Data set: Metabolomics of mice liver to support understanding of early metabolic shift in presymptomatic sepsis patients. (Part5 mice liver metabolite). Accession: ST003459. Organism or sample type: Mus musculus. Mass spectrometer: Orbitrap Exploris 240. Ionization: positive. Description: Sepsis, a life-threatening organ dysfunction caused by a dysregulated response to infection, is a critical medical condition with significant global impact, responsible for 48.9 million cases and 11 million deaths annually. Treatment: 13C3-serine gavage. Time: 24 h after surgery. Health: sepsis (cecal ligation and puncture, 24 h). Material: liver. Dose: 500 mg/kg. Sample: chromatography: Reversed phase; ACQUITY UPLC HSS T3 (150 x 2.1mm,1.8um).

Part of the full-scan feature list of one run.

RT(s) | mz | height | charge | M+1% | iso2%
289 | 97.028 | 3.3e5 | - | - | -
289 | 126.066 | 1.7e5 | - | - | -
289 | 177.076 | 1.5e5 | - | - | -
289 | 227.032 | 1.2e5 | - | - | -
289 | 388.173 | 8.6e4 | - | - | -
289 | 408.711 | 8.5e5 | 2 | 33 | -
289 | 236.128 | 3.2e5 | 1 | 15 | -
289 | 72.044 | 2.0e5 | - | - | -
289 | 114.055 | 1.7e5 | - | - | -
289 | 229.155 | 1.3e5 | - | - | -
289 | 407.207 | 1.2e5 | - | - | -
289 | 452.770 | 9.4e4 | - | - | -
290 | 245.161 | 3.6e5 | - | - | -
290 | 261.661 | 1.4e5 | - | - | -
291 | 156.138 | 1.9e5 | - | - | -
291 | 238.093 | 3.1e5 | - | - | -
291 | 215.103 | 1.7e5 | - | - | -
291 | 416.262 | 1.4e5 | - | - | -
291 | 260.075 | 1.2e5 | - | - | -
291 | 228.087 | 8.3e4 | - | - | -
292 | 252.159 | 9.7e5 | 1 | 17 | -
292 | 217.068 | 1.0e5 | - | - | -
293 | 205.118 | 2.3e5 | - | - | -
293 | 306.166 | 1.2e5 | - | - | -
293 | 347.192 | 1.1e5 | - | - | -
294 | 172.133 | 1.2e5 | - | - | -
294 | 271.065 | 6.6e5 | - | - | -
294 | 217.057 | 3.8e5 | - | - | -
294 | 174.051 | 2.9e5 | - | - | -
294 | 254.038 | 2.5e5 | - | - | -
294 | 217.118 | 2.3e5 | - | - | -
294 | 345.225 | 1.6e5 | - | - | -
294 | 287.039 | 1.4e5 | - | - | -
294 | 196.097 | 9.3e4 | - | - | -
295 | 164.057 | 5.8e5 | - | - | -
295 | 74.060 | 2.5e5 | - | - | -
295 | 359.240 | 2.0e5 | - | - | -
295 | 435.202 | 1.8e5 | - | - | -
295 | 186.039 | 9.8e4 | - | - | -
296 | 261.144 | 9.9e5 | 1 | 11 | -
296 | 251.064 | 5.2e5 | - | - | -
296 | 165.041 | 4.4e5 | - | - | -
296 | 113.035 | 2.5e5 | - | - | -
296 | 117.055 | 1.4e5 | - | - | -
296 | 404.175 | 1.1e5 | - | - | -
296 | 406.172 | 1.0e5 | - | - | -
297 | 154.050 | 7.0e5 | - | - | -
297 | 175.048 | 4.3e5 | - | - | -
297 | 253.118 | 3.3e5 | - | - | -
297 | 238.144 | 2.7e5 | - | - | -
297 | 168.066 | 2.2e5 | - | - | -
297 | 260.197 | 2.2e5 | - | - | -
297 | 166.050 | 1.4e5 | - | - | -
297 | 356.745 | 6.6e5 | 2 | 38 | -
298 | 320.170 | 4.9e5 | 1 | 18 | -
298 | 112.051 | 1.6e5 | - | - | -
299 | 482.236 | 2.2e5 | - | - | -
299 | 292.133 | 1.8e5 | - | - | -
299 | 231.134 | 1.3e5 | - | - | -
299 | 178.123 | 1.3e5 | 1 | 12 | -
299 | 176.092 | 1.0e5 | - | - | -
299 | 667.358 | 4.5e5 | 2 | 73 | -
299 | 478.108 | 2.8e5 | - | - | -
299 | 131.070 | 2.6e5 | - | - | -
299 | 463.214 | 1.8e5 | 3 | 49 | -
299 | 154.086 | 1.2e5 | - | - | -
300 | 239.103 | 5.1e5 | - | - | -
300 | 385.129 | 1.7e5 | - | - | -
301 | 139.050 | 8.8e5 | - | - | -
301 | 86.096 | 5.8e5 | - | - | -
301 | 140.034 | 2.6e5 | - | - | -
301 | 467.267 | 2.1e5 | - | - | -
301 | 246.206 | 1.2e5 | - | - | -
301 | 122.024 | 8.8e4 | - | - | -
302 | 118.086 | 1.0e6 | - | - | -
302 | 268.104 | 3.4e5 | 1 | 17 | -
302 | 340.198 | 9.0e4 | - | - | -
302 | 253.505 | 6.0e5 | - | - | -
302 | 74.096 | 3.6e5 | - | - | -
302 | 257.113 | 1.6e5 | - | - | -
303 | 276.144 | 6.6e5 | - | - | -
303 | 359.240 | 2.2e5 | - | - | -
303 | 387.271 | 1.4e5 | - | - | -
303 | 374.719 | 1.3e5 | - | - | -
303 | 296.489 | 1.2e5 | - | - | -
304 | 153.066 | 7.8e5 | - | - | -
304 | 310.176 | 7.8e5 | 1 | 15 | -
304 | 575.124 | 5.7e5 | - | - | -
304 | 138.043 | 5.0e5 | 1 | 8 | -
304 | 599.090 | 4.3e5 | 1 | 22 | 44
304 | 369.013 | 3.3e5 | - | - | -
304 | 140.056 | 3.0e5 | - | - | -
304 | 313.125 | 2.7e5 | - | - | -
304 | 272.098 | 1.6e5 | 1 | 31 | -
304 | 563.164 | 1.2e5 | - | - | -
304 | 457.154 | 1.0e5 | - | - | -
304 | 114.066 | 9.0e4 | - | - | -
304 | 409.219 | 8.8e4 | - | - | -
304 | 442.769 | 2.5e5 | 2 | 47 | -
304 | 417.246 | 2.4e5 | 1 | 16 | -
